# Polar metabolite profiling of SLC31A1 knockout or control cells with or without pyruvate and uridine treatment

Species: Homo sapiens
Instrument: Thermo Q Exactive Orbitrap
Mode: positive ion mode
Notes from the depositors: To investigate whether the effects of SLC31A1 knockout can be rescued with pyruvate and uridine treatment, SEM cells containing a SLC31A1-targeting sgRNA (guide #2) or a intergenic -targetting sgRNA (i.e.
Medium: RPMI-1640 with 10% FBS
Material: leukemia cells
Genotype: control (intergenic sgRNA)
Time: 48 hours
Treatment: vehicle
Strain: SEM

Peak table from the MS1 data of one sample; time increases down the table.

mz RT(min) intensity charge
182.190 0.92 1.2e5 1
884.537 1.46 2.1e5 -
111.092 1.46 3.7e4 -
577.517 1.49 2.3e5 1
943.412 1.49 1.9e5 -
885.541 1.49 1.9e5 -
886.549 1.49 1.9e5 -
909.541 1.49 1.8e5 1
339.288 1.49 1.4e5 -
385.272 1.49 1.3e5 -
599.502 1.49 6.1e4 -
862.551 1.49 5.3e4 -
814.555 1.51 3.2e5 1
691.307 1.51 2.0e5 -
625.515 1.51 2.0e5 1
901.339 1.51 1.9e5 1
605.549 1.51 1.9e5 1
603.533 1.51 1.6e5 -
932.617 1.51 1.6e5 -
930.603 1.51 1.6e5 -
876.552 1.51 1.4e5 1
100.509 1.51 1.4e5 -
577.307 1.51 1.4e5 -
886.396 1.51 1.3e5 1
610.179 1.51 7.8e4 -
929.590 1.51 7.3e4 -
865.571 1.51 6.5e4 -
880.581 1.54 3.6e5 1
676.295 1.54 2.5e5 -
869.365 1.54 2.3e5 -
520.508 1.54 1.9e5 -
89.952 1.54 1.8e5 -
85.393 1.54 1.5e5 -
81.504 1.54 1.5e5 -
658.288 1.54 1.4e5 -
84.506 1.54 1.4e5 -
672.269 1.54 1.4e5 -
628.191 1.54 1.2e5 -
646.252 1.54 8.4e4 -
656.293 1.54 7.3e4 -
860.533 1.54 6.0e4 -
776.548 1.56 4.1e5 1
654.328 1.56 4.1e5 1
882.597 1.56 3.4e5 1
722.505 1.56 2.8e5 -
90.177 1.56 2.5e5 -
433.329 1.56 2.4e5 -
466.174 1.56 2.2e5 -
774.534 1.56 2.0e5 -
684.196 1.56 1.8e5 1
536.504 1.56 1.5e5 -
371.099 1.56 1.3e5 -
690.501 1.56 1.1e5 -
732.336 1.56 1.0e5 -
163.148 1.56 8.6e4 -
824.610 1.58 4.2e5 1
804.548 1.58 4.0e5 -
87.623 1.58 4.0e5 -
749.521 1.58 3.7e5 -
780.582 1.58 3.7e5 -
89.953 1.58 3.5e5 -
805.551 1.58 3.4e5 -
457.303 1.58 3.3e5 -
764.514 1.58 3.3e5 1
742.533 1.58 3.1e5 1
664.453 1.58 3.1e5 -
716.517 1.58 2.8e5 1
864.639 1.58 2.7e5 1
884.607 1.58 2.6e5 1
824.646 1.58 2.5e5 -
92.732 1.58 2.5e5 -
87.062 1.58 2.4e5 -
392.253 1.58 2.3e5 -
89.618 1.58 2.1e5 -
470.067 1.58 2.1e5 -
85.394 1.58 2.0e5 -
92.508 1.58 1.9e5 -
92.956 1.58 1.9e5 -
354.335 1.58 1.8e5 -
87.287 1.58 1.8e5 -
512.415 1.58 1.7e5 -
303.231 1.58 1.7e5 -
88.288 1.58 1.6e5 -
721.501 1.58 1.5e5 -
890.655 1.58 1.4e5 -
870.988 1.58 1.4e5 -
85.398 1.58 1.4e5 -
554.173 1.58 1.4e5 -
758.214 1.58 1.3e5 -
92.620 1.58 1.3e5 -
818.564 1.58 1.2e5 -
738.503 1.58 1.2e5 -
355.223 1.58 1.2e5 -
82.955 1.58 1.2e5 -
80.502 1.58 1.2e5 -
417.335 1.58 1.2e5 -
223.063 1.58 1.1e5 -
764.551 1.58 1.1e5 -
682.555 1.58 1.1e5 -
888.639 1.58 1.0e5 -
89.729 1.58 9.9e4 -
85.170 1.58 9.3e4 -
688.516 1.58 9.2e4 -
81.617 1.58 8.7e4 -
82.727 1.58 8.7e4 -
297.081 1.58 7.8e4 -
310.110 1.58 7.7e4 -
81.505 1.61 4.1e5 -
754.529 1.61 3.9e5 1
822.595 1.61 3.8e5 1
748.607 1.61 3.6e5 -
678.499 1.61 3.6e5 1
338.341 1.61 3.4e5 -
87.175 1.61 3.2e5 -
690.535 1.61 3.0e5 -
820.578 1.61 3.0e5 1
84.396 1.61 2.9e5 -
87.397 1.61 2.8e5 -
691.540 1.61 2.3e5 -
190.050 1.61 2.2e5 -
728.518 1.61 2.1e5 1
81.392 1.61 2.0e5 -
336.325 1.61 1.9e5 -
275.112 1.61 1.9e5 -
502.040 1.61 1.7e5 -
89.840 1.61 1.7e5 -
702.534 1.61 1.7e5 -
279.159 1.61 1.7e5 -
90.290 1.61 1.6e5 -
82.951 1.61 1.5e5 -
81.618 1.61 1.5e5 -
84.283 1.61 1.4e5 -
886.621 1.61 1.4e5 1
424.362 1.61 1.4e5 -
322.294 1.61 1.4e5 -
468.388 1.61 1.4e5 -
88.512 1.61 1.3e5 -
556.439 1.61 1.2e5 -
740.553 1.61 1.2e5 -
179.126 1.61 1.2e5 -
86.950 1.61 1.1e5 -
92.844 1.61 1.1e5 -
401.205 1.61 1.0e5 -
93.068 1.61 9.7e4 -
306.125 1.61 9.6e4 -
208.170 1.61 9.5e4 -
85.842 1.61 9.1e4 -
798.557 1.61 8.6e4 -
463.130 1.61 8.1e4 -
88.624 1.61 8.0e4 -
773.617 1.63 4.2e5 -
776.573 1.63 3.7e5 -
678.464 1.63 3.2e5 1
78.173 1.63 2.2e5 -
387.192 1.63 2.1e5 -
125.000 1.63 1.8e5 -
558.316 1.63 1.7e5 -
554.285 1.63 1.6e5 -
313.143 1.63 1.6e5 -
728.553 1.63 1.3e5 -
277.237 1.63 1.2e5 -
305.268 1.63 1.2e5 -
79.840 1.63 1.1e5 -
299.161 1.63 9.3e4 -
83.617 1.63 8.7e4 -
105.033 1.66 4.1e5 -
676.447 1.66 3.3e5 -
368.263 1.66 2.7e5 -
308.279 1.66 2.7e5 -
329.004 1.66 2.6e5 -
352.320 1.66 2.6e5 -
760.504 1.66 2.6e5 -
742.570 1.66 2.5e5 1
327.007 1.66 2.4e5 -
354.247 1.66 2.4e5 -
277.200 1.66 2.0e5 -
738.538 1.66 2.0e5 -
664.525 1.66 1.6e5 -
78.285 1.66 1.5e5 -
636.419 1.66 1.4e5 -
556.300 1.66 1.4e5 -
209.117 1.66 1.3e5 -
255.123 1.66 1.2e5 -
665.456 1.66 1.1e5 -
77.038 1.66 1.1e5 -
692.517 1.66 1.1e5 -
343.186 1.66 1.0e5 -
243.183 1.66 9.8e4 -
846.590 1.66 9.3e4 -
81.170 1.66 8.9e4 -
712.521 1.66 8.6e4 -
82.731 1.66 6.7e4 -
650.435 1.68 3.6e5 1
384.294 1.68 2.8e5 -
293.195 1.68 2.3e5 -
184.069 1.68 2.2e5 -
84.731 1.68 2.0e5 -
291.252 1.68 2.0e5 -
294.226 1.68 1.9e5 -
622.402 1.68 1.8e5 1
